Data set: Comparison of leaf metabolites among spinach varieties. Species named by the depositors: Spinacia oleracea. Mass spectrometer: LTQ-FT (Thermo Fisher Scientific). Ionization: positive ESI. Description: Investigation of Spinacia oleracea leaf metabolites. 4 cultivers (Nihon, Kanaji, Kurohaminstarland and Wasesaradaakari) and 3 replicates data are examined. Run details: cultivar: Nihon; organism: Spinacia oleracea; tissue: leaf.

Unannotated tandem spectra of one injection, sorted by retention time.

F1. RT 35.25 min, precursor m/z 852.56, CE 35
MZ = [834.75,689.88,781.21,806.11,764.83,792.10,742.04,800.21,616.65,279.34,308.10]
i = [1000,858,755,461,361,358,280,280,269,230,100]

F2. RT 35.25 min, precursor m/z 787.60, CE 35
MZ = [750.02,414.98,523.36,504.40,344.13,471.43,503.56,605.99,689.37,740.71,650.09,473.50,287.22,674.13,541.33,565.34,596.44,727.44,526.62,625.65,461.67,524.24,738.97,331.26,768.65]
i = [1000,953,601,599,494,450,446,416,410,365,351,347,304,282,263,233,208,207,192,166,133,90,88,81,58]

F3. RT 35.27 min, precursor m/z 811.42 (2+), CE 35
MZ = [736.91,680.27,1165.55,666.29,680.94,722.75,788.32,788.99,793.65,1164.54,728.13,1222.59,1066.43,1166.63,737.87,1221.54,995.46,667.02,723.52,308.22,1065.43,792.73,801.86,671.71,794.44,1223.62,456.20,994.38,1067.39,1359.63,780.47]
i = [1000,454,149,125,110,108,101,75,75,64,61,57,53,53,38,28,27,26,25,22,18,17,17,16,15,15,14,13,12,11,10]

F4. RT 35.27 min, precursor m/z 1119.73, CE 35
MZ = [1101.54,935.62,1083.60]
i = [1000,353,338]

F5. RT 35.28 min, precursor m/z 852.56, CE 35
MZ = [719.65,545.68,780.46,835.60,473.34,806.28,424.30,685.54,823.33,644.77,720.76,834.47,765.52,609.60,811.21,608.33]
i = [1000,816,691,639,505,486,438,419,339,307,282,254,242,215,194,150]

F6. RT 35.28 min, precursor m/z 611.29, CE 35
MZ = [450.19,399.31,449.22,398.28,579.31,397.25,448.22,195.21,437.19,366.35,438.30,367.32,196.14,369.23,365.09,368.23,236.18,436.32,370.25,237.20,578.01,197.17,224.15,594.28,238.15,593.45,174.37,349.31,582.03,338.22,335.19,435.27,355.18,561.83,381.30,337.35]
i = [1000,799,690,675,375,352,188,137,104,103,100,98,93,83,76,69,64,62,57,56,56,30,29,29,25,24,22,22,20,20,19,18,18,18,17,17]

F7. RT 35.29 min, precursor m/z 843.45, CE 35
MZ = [822.92,582.42,819.24,584.30,703.84,696.38,687.38,824.06,554.02,705.11,825.01,826.35,566.03,783.39,814.26,487.99]
i = [1000,682,509,380,354,345,341,302,284,221,151,132,104,90,81,55]

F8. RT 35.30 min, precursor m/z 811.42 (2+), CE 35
MZ = [736.72,680.62,737.50,788.40,666.42,679.93,1165.54,722.99,793.66,1066.43,1222.53,1164.51,727.84,1166.52,995.48,1065.39,794.44,665.74,722.37,802.08,1223.73,994.39,682.37,1067.48,780.25,308.22,996.48,789.34,1221.56,251.16,1137.53,456.10,438.99,657.77,791.21,667.51]
i = [1000,494,260,250,216,194,179,171,103,92,81,80,72,58,45,45,41,35,29,29,26,26,26,24,23,20,20,20,19,18,17,16,16,16,15,15]

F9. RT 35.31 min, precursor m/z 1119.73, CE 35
MZ = [795.30,734.49]
i = [1000,303]

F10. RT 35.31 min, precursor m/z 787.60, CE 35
MZ = [504.43,745.73,523.30,492.79,507.70,469.11,615.03,502.27,595.93,607.08,611.09,777.95,525.47,506.35,731.71,629.45,444.92,604.60,727.99,740.37,479.87,505.51,734.74,736.17,702.32]
i = [1000,949,947,827,738,737,703,700,442,436,376,327,282,282,255,221,203,203,203,176,176,159,106,96,96]

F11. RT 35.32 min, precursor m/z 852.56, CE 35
MZ = [553.72,680.56,467.32,717.75,305.20,478.18,600.23,723.54,509.04,794.46,386.12,608.96,804.46,756.63,781.77,634.40,807.09,583.44,780.64,742.23,499.18,488.09,814.97]
i = [1000,727,321,280,270,252,252,196,165,160,155,145,145,144,144,126,108,87,72,72,61,51,46]

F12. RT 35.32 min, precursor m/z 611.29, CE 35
MZ = [450.29,399.30,449.24,398.21,579.17,397.18,448.29,195.09,367.24,438.22,366.24,437.20,369.21,196.24,370.20,236.18,365.25,578.11,593.42,436.08,197.28,594.32,237.27,368.22,334.88,174.22,592.78,175.25,415.29,413.59,381.37,435.17,238.22,224.30,350.01,561.44]
i = [1000,932,773,710,432,370,269,144,131,110,108,96,86,80,77,76,72,71,57,54,44,44,39,36,33,32,28,23,22,22,21,20,20,20,19,18]

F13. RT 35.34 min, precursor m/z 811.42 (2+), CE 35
MZ = [737.02,680.18,788.42,680.95,1165.58,666.52,722.75,793.60,736.30,1222.56,1066.55,723.62,1164.53,1166.60,665.88,728.07,1065.53,1221.61,308.07,994.43,1223.65,995.40,1359.61,728.93,794.45,1067.46,780.58,801.92,682.36,713.64,555.31,688.73,672.02,440.22,792.72,609.42]
i = [1000,377,202,183,149,144,125,108,85,71,60,60,54,42,41,36,33,29,28,28,21,20,18,18,15,12,12,12,11,11,11,11,11,11,10,10]

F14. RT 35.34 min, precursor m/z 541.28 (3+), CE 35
MZ = [736.49,491.39,509.62,680.00,525.68,498.01,582.96,482.02,737.41,524.96,456.18,626.26,808.31]
i = [1000,101,83,63,49,43,24,19,18,18,16,16,12]

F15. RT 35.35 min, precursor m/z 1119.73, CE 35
MZ = [654.31,1083.24,829.53,960.56,1100.84]
i = [1000,980,667,462,310]

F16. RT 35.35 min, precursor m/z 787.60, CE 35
MZ = [505.38,554.05,768.35,503.34,521.58,506.45,615.74,449.08,604.19,680.25,755.11,733.98,523.06,522.22,639.96,435.12,266.22,525.34,502.32,507.67,378.29,308.50,607.30]
i = [1000,954,954,746,645,623,615,598,534,468,451,443,412,275,247,210,191,184,171,148,146,128,99]

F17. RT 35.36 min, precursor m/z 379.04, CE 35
MZ = [310.96,310.00]
i = [1000,349]

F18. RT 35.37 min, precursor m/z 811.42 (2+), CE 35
MZ = [736.78,680.17,737.43,788.47,1165.61,666.50,723.09,680.92,793.60,1164.63,728.00,1222.54,1066.51,1166.59,1065.52,794.45,665.77,995.32,994.30,1221.52,722.37,1223.50,308.26,439.14,1067.48,456.11,538.27,779.92,671.32,1359.62,421.30,682.12,1224.58,610.31,611.80,626.31]
i = [1000,545,331,233,196,174,162,118,114,113,97,89,80,69,59,53,49,39,39,32,30,28,25,23,21,20,19,19,17,17,16,16,15,15,14,13]

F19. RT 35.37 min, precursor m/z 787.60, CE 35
MZ = [502.76,527.94,766.85,769.47,763.98,760.34,625.34,561.44,575.40,337.88,524.44,568.40,768.69,596.22,507.40,504.36,606.16,715.34,543.10,743.48,502.01,396.98]
i = [1000,907,685,580,531,499,458,427,407,388,374,371,336,328,289,246,223,216,216,198,149,96]

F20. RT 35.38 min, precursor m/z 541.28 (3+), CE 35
MZ = [736.53,491.31,509.74,680.00,497.80,525.66,737.47,582.64,626.34,481.98,456.28,404.95,524.81,728.21,808.31]
i = [1000,141,89,58,51,50,25,25,24,23,20,19,14,12,12]

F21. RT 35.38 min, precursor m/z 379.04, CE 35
MZ = [310.96,310.02]
i = [1000,307]

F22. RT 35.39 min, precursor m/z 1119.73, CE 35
MZ = [1097.43,1027.36,1092.57,796.47,766.62,1046.32]
i = [1000,501,311,264,241,230]

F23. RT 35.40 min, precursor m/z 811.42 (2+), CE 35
MZ = [736.77,680.52,737.47,788.43,679.90,722.75,1165.60,666.18,1164.75,793.58,1222.52,1066.41,667.04,1166.66,1221.48,1065.46,723.44,727.78,995.36,794.38,728.54,1223.57,994.31,802.03,308.20,1067.40,671.98,456.43,583.05,407.17,555.25,626.37,764.32,1359.51,610.44,1137.60]
i = [1000,601,362,249,217,156,151,130,104,98,92,67,63,62,57,55,51,46,41,40,33,33,28,28,26,20,18,16,16,15,14,14,14,13,12,12]

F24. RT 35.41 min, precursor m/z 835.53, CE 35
MZ = [696.26,802.87,752.67,803.65,794.54,793.78,738.84,681.74,753.50,808.15,758.82,689.62,817.06,431.67,409.29,818.06,760.89,687.83,826.51,455.28,308.27,574.53,472.29,509.05,309.08,453.35,644.52,781.84,795.63,747.67,380.43,396.94,645.31,625.94,780.48,682.44]
i = [1000,929,868,834,733,495,378,362,279,155,130,123,102,101,95,93,89,86,86,77,76,73,70,68,62,55,52,46,44,43,41,41,40,36,35,35]

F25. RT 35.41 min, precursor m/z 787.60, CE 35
MZ = [553.43,736.46,769.84,762.92,503.59,409.23,625.80,769.15,505.50,522.22,576.45,740.89,596.48,455.44,737.34,749.09,450.11,771.14,267.13,609.31,507.26,750.62,523.52,611.08,445.29,439.39]
i = [1000,914,905,842,799,732,605,571,464,361,348,330,316,301,265,230,218,173,152,112,111,111,87,87,83,52]

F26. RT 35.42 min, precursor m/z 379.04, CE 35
MZ = [310.96,310.00]
i = [1000,332]

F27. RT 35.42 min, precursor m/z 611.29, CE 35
MZ = [450.16,399.33,449.20,398.36,579.14,397.22,448.33,195.12,437.23,367.21,438.13,196.18,366.15,365.23,236.27,436.37,370.22,369.28,197.20,368.18,237.28,594.25,593.35,337.17,381.19,348.28,561.77,350.29,224.28,415.42,225.24,193.22,175.27,349.48,405.45,192.20]
i = [1000,774,631,617,429,341,279,128,121,114,94,91,90,84,73,65,61,59,52,48,47,36,36,31,28,23,23,23,22,22,19,17,15,15,15,13]

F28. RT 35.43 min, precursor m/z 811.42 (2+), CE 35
MZ = [736.71,680.20,737.46,680.93,1165.57,666.27,722.82,788.24,1164.48,1066.49,788.93,1166.56,1222.55,793.87,1065.47,728.23,667.01,723.61,793.25,995.56,1221.61,994.38,308.24,439.13,456.14,1223.66,780.55,794.62,1359.71,802.47,538.27,1067.41,1137.64,801.81,672.05,611.63]
i = [1000,520,276,213,198,164,152,150,94,78,72,65,64,62,53,53,47,39,36,36,34,30,24,23,22,20,19,19,17,16,15,15,15,14,14,13]

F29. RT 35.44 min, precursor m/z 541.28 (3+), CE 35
MZ = [736.51,491.25,509.66,680.01,525.66,497.76,737.48,626.30,481.96,582.68,524.72,808.44,456.26,728.08,498.43,583.35,529.02,475.08]
i = [1000,114,99,64,61,48,40,30,23,21,17,16,15,14,14,13,12,11]

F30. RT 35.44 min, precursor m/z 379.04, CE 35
MZ = [310.96,310.03]
i = [1000,372]
